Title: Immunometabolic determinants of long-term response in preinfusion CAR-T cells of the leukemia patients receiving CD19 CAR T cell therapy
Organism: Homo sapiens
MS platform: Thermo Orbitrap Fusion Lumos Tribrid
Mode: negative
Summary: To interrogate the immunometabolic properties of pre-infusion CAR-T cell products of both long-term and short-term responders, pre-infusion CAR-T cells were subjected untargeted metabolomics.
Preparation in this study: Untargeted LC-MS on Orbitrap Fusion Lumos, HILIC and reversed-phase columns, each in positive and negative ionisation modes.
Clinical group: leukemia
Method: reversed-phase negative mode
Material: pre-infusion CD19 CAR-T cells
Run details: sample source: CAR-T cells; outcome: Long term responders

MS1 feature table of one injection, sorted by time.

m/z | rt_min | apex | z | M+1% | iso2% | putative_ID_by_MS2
112.9858 | 8.37 | 1.5e6 | - | - | - |
202.0900 | 8.39 | 2.9e6 | - | - | - |
202.0931 | 8.39 | 2.0e6 | - | - | - |
202.0994 | 8.39 | 8.4e5 | - | - | - |
202.4732 | 8.39 | 5.7e5 | - | - | - |
116.9288 | 8.42 | 2.6e6 | - | - | - |
202.0518 | 8.48 | 4.0e5 | - | - | - |
291.1607 | 8.50 | 4.4e5 | - | - | - | C17H23O4-
112.9858 | 8.51 | 1.5e6 | - | - | - |
202.0580 | 8.56 | 1.4e6 | - | - | - |
202.0458 | 8.56 | 6.6e5 | - | - | - |
112.9858 | 8.59 | 1.4e6 | - | - | - |
201.6830 | 8.59 | 6.8e5 | - | - | - |
500.2791 | 8.61 | 5.0e5 | - | - | - |
202.0900 | 8.64 | 3.1e6 | - | - | - |
202.0962 | 8.64 | 1.3e6 | - | - | - |
112.9858 | 8.67 | 1.5e6 | - | - | - |
201.6858 | 8.68 | 5.7e5 | - | - | - |
239.0677 | 8.69 | 1.6e7 | 1 | 11 | 1 | C10H11N2O5-
311.1692 | 8.71 | 1.3e6 | - | - | - | C17H27O3S-
202.0900 | 8.74 | 2.5e6 | - | - | - |
202.1025 | 8.74 | 4.4e5 | - | - | - |
202.4742 | 8.78 | 5.6e5 | - | - | - |
202.0519 | 8.78 | 5.4e5 | - | - | - |
233.1549 | 8.81 | 4.6e5 | 1 | 20 | - |
201.6826 | 8.82 | 4.7e5 | - | - | - |
202.0644 | 8.83 | 3.1e6 | - | - | - |
202.0550 | 8.90 | 5.8e5 | - | - | - |
112.9858 | 9.05 | 1.8e6 | - | - | - |
202.0612 | 9.09 | 1.4e6 | - | - | - |
202.0563 | 9.09 | 8.8e5 | - | - | - |
202.4752 | 9.10 | 5.0e5 | - | - | - |
115.9209 | 9.13 | 8.1e5 | - | - | - |
100.9338 | 9.14 | 6.0e5 | - | - | - |
202.0579 | 9.17 | 9.3e5 | - | - | - |
115.9209 | 9.18 | 9.4e5 | - | - | - |
804.5769 | 9.18 | 6.7e5 | 1 | 52 | 18 |
802.5619 | 9.18 | 5.1e5 | - | - | - |
828.5766 | 9.18 | 4.6e5 | 1 | 47 | - |
201.6848 | 9.19 | 5.7e5 | - | - | - |
250.1453 | 9.22 | 2.2e6 | 1 | 14 | - |
202.4730 | 9.25 | 4.6e5 | - | - | - |
115.9209 | 9.29 | 9.5e5 | - | - | - |
115.9209 | 9.34 | 9.7e5 | - | - | - |
115.9209 | 9.41 | 1.1e6 | - | - | - |
202.0900 | 9.43 | 1.3e6 | - | - | - |
115.9209 | 9.45 | 1.2e6 | - | - | - |
202.0550 | 9.45 | 4.2e5 | - | - | - |
100.9338 | 9.53 | 1.1e6 | - | - | - |
100.9337 | 9.57 | 1.1e6 | - | - | - |
115.9209 | 9.58 | 1.5e6 | - | - | - |
100.9338 | 9.64 | 1.2e6 | - | - | - |
100.9338 | 9.68 | 1.4e6 | - | - | - |
202.0579 | 9.68 | 5.1e5 | - | - | - |
116.9287 | 9.69 | 4.5e6 | - | - | - |
202.0612 | 9.73 | 7.2e5 | - | - | - |
116.9287 | 9.75 | 4.5e6 | - | - | - |
202.0900 | 9.75 | 1.6e6 | - | - | - |
117.9289 | 9.75 | 5.4e5 | - | - | - |
182.9890 | 9.77 | 5.0e6 | - | - | - | C3HF6O2-
228.9943 | 9.80 | 1.1e6 | - | - | - | C4H3F6O4-
202.0580 | 9.88 | 6.6e5 | - | - | - |
132.9237 | 9.90 | 1.1e6 | - | - | - |
144.9237 | 9.91 | 2.0e6 | - | - | - |
100.9338 | 9.92 | 1.6e6 | - | - | - |
311.1691 | 9.94 | 8.2e5 | 1 | 17 | - |
202.0581 | 9.94 | 4.6e5 | - | - | - |
132.9237 | 10.02 | 1.1e6 | - | - | - |
202.0644 | 10.10 | 2.8e6 | - | - | - |
202.0512 | 10.10 | 4.5e5 | - | - | - |
116.9287 | 10.12 | 3.9e6 | - | - | - |
202.0580 | 10.12 | 9.3e5 | - | - | - |
202.0962 | 10.12 | 5.4e5 | - | - | - |
201.6848 | 10.12 | 5.2e5 | - | - | - |
202.0900 | 10.13 | 1.6e6 | - | - | - |
202.0611 | 10.13 | 1.5e6 | - | - | - |
202.0932 | 10.13 | 1.1e6 | - | - | - |
132.9237 | 10.13 | 1.0e6 | - | - | - |
202.0996 | 10.13 | 7.3e5 | - | - | - |
202.0548 | 10.13 | 6.3e5 | - | - | - |
134.8948 | 10.22 | 1.3e6 | - | - | - |
136.8920 | 10.22 | 4.1e5 | - | - | - |
116.9287 | 10.23 | 5.4e6 | - | - | - |
144.9237 | 10.23 | 2.8e6 | - | - | - |
115.9209 | 10.23 | 2.7e6 | - | - | - |
100.9337 | 10.23 | 2.1e6 | - | - | - |
132.9237 | 10.23 | 1.4e6 | - | - | - |
117.9288 | 10.23 | 6.4e5 | 1 | 9 | - |
202.0644 | 10.26 | 2.4e6 | - | - | - |
202.0963 | 10.26 | 1.0e6 | - | - | - |
202.0990 | 10.26 | 4.4e5 | - | - | - |
202.4746 | 10.26 | 4.4e5 | 3 | 35 | - |
144.9237 | 10.28 | 1.7e6 | - | - | - |
116.9287 | 10.38 | 4.3e6 | - | - | - |
115.9209 | 10.39 | 2.1e6 | - | - | - |
144.9237 | 10.42 | 2.2e6 | - | - | - |
202.0900 | 10.42 | 1.5e6 | - | - | - |
202.0552 | 10.42 | 6.5e5 | - | - | - |
202.0993 | 10.42 | 5.6e5 | - | - | - |
132.9237 | 10.50 | 1.1e6 | - | - | - |
132.9237 | 10.59 | 1.1e6 | - | - | - |
144.9237 | 10.60 | 2.2e6 | - | - | - |
202.0612 | 10.60 | 9.8e5 | - | - | - |
201.6835 | 10.60 | 5.5e5 | - | - | - |
202.0994 | 10.60 | 5.2e5 | - | - | - |
202.0549 | 10.60 | 4.1e5 | - | - | - |
202.0644 | 10.64 | 2.6e6 | - | - | - |
202.0900 | 10.64 | 2.3e6 | - | - | - |
202.0931 | 10.64 | 1.3e6 | - | - | - |
202.0963 | 10.64 | 9.4e5 | - | - | - |
202.0579 | 10.64 | 8.6e5 | - | - | - |
202.1027 | 10.64 | 5.3e5 | - | - | - |
201.3522 | 10.64 | 4.3e5 | - | - | - |
202.8093 | 10.64 | 4.0e5 | - | - | - |
115.9209 | 10.69 | 2.1e6 | - | - | - |
132.9237 | 10.69 | 1.2e6 | - | - | - |
117.9288 | 10.69 | 4.2e5 | - | - | - |
144.9237 | 10.70 | 2.1e6 | - | - | - |
311.1691 | 10.76 | 8.4e5 | - | - | - |
325.1847 | 10.76 | 8.1e5 | - | - | - |
248.9735 | 10.76 | 5.9e5 | - | - | - |
505.0118 | 10.76 | 4.1e5 | - | - | - |
439.0022 | 10.76 | 4.0e5 | - | - | - |
202.0611 | 10.79 | 8.7e5 | - | - | - |
202.0548 | 10.79 | 5.0e5 | - | - | - |
132.9237 | 10.81 | 1.0e6 | - | - | - |
144.9237 | 10.83 | 2.2e6 | - | - | - |
100.9338 | 10.83 | 1.6e6 | - | - | - |
202.0931 | 10.88 | 1.4e6 | - | - | - |
202.0963 | 10.88 | 8.5e5 | - | - | - |
202.0579 | 10.89 | 8.1e5 | - | - | - |
134.8949 | 10.91 | 9.1e5 | - | - | - |
100.9338 | 10.92 | 1.4e6 | - | - | - |
202.0580 | 10.97 | 6.4e5 | - | - | - |
116.9287 | 11.00 | 2.5e6 | - | - | - |
202.0932 | 11.08 | 7.8e5 | - | - | - |
202.0962 | 11.08 | 4.6e5 | - | - | - |
146.9663 | 11.11 | 4.2e5 | - | - | - |
132.9237 | 11.16 | 8.1e5 | - | - | - |
201.6835 | 11.17 | 4.1e5 | - | - | - |
144.9238 | 11.23 | 1.8e6 | - | - | - |
100.9338 | 11.23 | 1.4e6 | - | - | - |
132.9237 | 11.23 | 9.4e5 | - | - | - |
202.0931 | 11.33 | 1.1e6 | - | - | - |
132.9237 | 11.33 | 8.5e5 | - | - | - |
202.0579 | 11.33 | 6.5e5 | - | - | - |
202.0963 | 11.33 | 6.3e5 | - | - | - |
146.9662 | 11.33 | 4.4e5 | - | - | - |
202.0643 | 11.39 | 2.3e6 | - | - | - |
132.9237 | 11.39 | 9.0e5 | - | - | - |
202.0550 | 11.39 | 4.6e5 | - | - | - |
146.9662 | 11.39 | 4.5e5 | - | - | - |
132.9237 | 11.46 | 1.1e6 | - | - | - |
100.9338 | 11.54 | 1.5e6 | - | - | - |
132.9237 | 11.56 | 1.1e6 | - | - | - |
144.9238 | 11.62 | 2.1e6 | - | - | - |
100.9338 | 11.62 | 1.5e6 | - | - | - |
202.0644 | 11.64 | 2.4e6 | - | - | - |
100.9338 | 11.64 | 1.5e6 | - | - | - |
116.9287 | 11.67 | 3.0e6 | - | - | - |
202.0612 | 11.67 | 1.1e6 | - | - | - |
202.0894 | 11.77 | 2.4e6 | - | - | - |
325.1849 | 11.78 | 3.5e6 | 1 | 20 | 5 | C18H29O3S-
341.0052 | 11.78 | 4.4e5 | - | - | - |
218.9886 | 11.79 | 4.7e5 | - | - | - |
268.9858 | 11.79 | 4.3e5 | - | - | - |
291.0079 | 11.79 | 4.3e5 | - | - | - |
146.9663 | 11.81 | 4.5e6 | - | - | - |
202.0572 | 11.81 | 2.1e6 | - | - | - |
130.9928 | 11.82 | 1.0e6 | - | - | - |
308.9989 | 11.82 | 5.4e5 | - | - | - |
259.0015 | 11.82 | 4.6e5 | - | - | - |
356.9997 | 11.82 | 4.1e5 | - | - | - |
202.0644 | 11.83 | 3.9e6 | - | - | - |
265.1483 | 11.83 | 2.4e6 | 1 | 14 | - |
194.9893 | 11.83 | 8.0e5 | - | - | - |
226.9951 | 11.83 | 6.6e5 | - | - | - | C5H2F7O2-
180.0341 | 11.83 | 5.6e5 | - | - | - | C5H10NO4S-
201.6868 | 11.83 | 5.4e5 | - | - | - |
358.9963 | 11.83 | 5.2e5 | - | - | - |
276.9927 | 11.83 | 4.9e5 | - | - | - |
391.0027 | 11.83 | 4.6e5 | - | - | - |
176.9983 | 11.83 | 4.3e5 | - | - | - | C4H2F5O2-
144.9921 | 11.84 | 1.0e6 | - | - | - |
808.3129 | 11.84 | 5.5e5 | - | - | - |
201.3520 | 11.84 | 4.7e5 | - | - | - |
112.9858 | 11.85 | 6.9e6 | 1 | 2 | - | C2F3O2-
202.0899 | 11.85 | 4.9e6 | - | - | - |
202.0931 | 11.85 | 3.1e6 | - | - | - |
202.0612 | 11.85 | 2.2e6 | - | - | - |
202.0963 | 11.85 | 1.9e6 | - | - | - |
202.0576 | 11.85 | 1.8e6 | - | - | - |
202.4735 | 11.85 | 1.3e6 | 3 | 33 | - |
201.6824 | 11.85 | 1.1e6 | - | - | - |
202.0994 | 11.85 | 1.1e6 | - | - | - |
202.1053 | 11.85 | 8.9e5 | - | - | - |
202.1149 | 11.85 | 7.4e5 | - | - | - |
180.9899 | 11.85 | 5.4e5 | - | - | - |
192.9901 | 11.85 | 4.4e5 | - | - | - |
202.1025 | 11.86 | 1.1e6 | - | - | - |
162.9828 | 11.86 | 4.9e5 | - | - | - |
339.2005 | 11.89 | 1.2e6 | 1 | 20 | - |
311.1691 | 11.90 | 7.9e5 | 1 | 24 | - | C17H27O3S-
202.0434 | 11.90 | 5.2e5 | - | - | - |
201.9996 | 11.90 | 4.5e5 | - | - | - |
202.1120 | 11.90 | 4.3e5 | - | - | - |
297.1532 | 11.90 | 2.5e6 | 1 | 17 | - | C16H25O3S-
248.0802 | 11.90 | 4.8e5 | - | - | - |
197.9642 | 11.90 | 4.2e5 | - | - | - |
129.9760 | 11.91 | 9.5e5 | - | - | - |
180.9734 | 11.93 | 4.6e5 | - | - | - |
248.9606 | 11.94 | 1.2e6 | - | - | - |
202.0580 | 11.94 | 1.1e6 | - | - | - |
115.9208 | 11.94 | 9.1e5 | - | - | - |
316.9482 | 11.94 | 9.0e5 | 1 | 7 | - |
384.9358 | 11.94 | 6.9e5 | 1 | 7 | - |
452.9233 | 11.94 | 6.1e5 | - | - | - |
100.9337 | 11.96 | 6.6e5 | - | - | - |
116.9286 | 11.97 | 2.5e6 | - | - | - |
144.9237 | 11.97 | 9.2e5 | - | - | - |
201.6861 | 11.99 | 5.9e5 | - | - | - |
158.9788 | 12.04 | 1.6e6 | 1 | 11 | 14 |
129.9365 | 12.04 | 5.4e5 | 1 | 17 | - |
192.9293 | 12.05 | 8.3e5 | 1 | 4 | 40 |
173.9264 | 12.05 | 6.6e5 | - | - | - |
288.9367 | 12.05 | 6.1e5 | 1 | 18 | 15 |
242.9436 | 12.05 | 5.5e5 | - | - | - |
174.9563 | 12.06 | 8.4e6 | 1 | 3 | 1 |
304.9142 | 12.06 | 1.3e6 | 1 | 5 | 21 |
146.9614 | 12.06 | 9.5e5 | - | - | - |
322.8870 | 12.06 | 7.8e5 | - | - | - |
146.9236 | 12.06 | 7.1e5 | 1 | 3 | 40 |
134.0474 | 12.06 | 5.3e5 | - | - | - | C5H5N5 [M-H]-
231.9318 | 12.07 | 4.5e5 | 1 | 11 | - |
160.8425 | 12.38 | 5.4e5 | 1 | 3 | 96 |
197.8091 | 12.39 | 4.8e6 | 1 | 2 | 46 |
195.8119 | 12.39 | 3.9e6 | 1 | 2 | 1 |
205.8393 | 12.39 | 1.1e6 | 1 | 2 | 96 |
146.9662 | 12.43 | 6.3e5 | - | - | - |
243.8995 | 12.44 | 5.9e5 | - | - | - |
235.9261 | 12.62 | 1.1e6 | 1 | 5 | - |
207.9307 | 12.89 | 4.6e5 | - | - | - |
134.0473 | 14.22 | 1.7e6 | 1 | 6 | - | Adenine, C5H5N5 [M-H]-
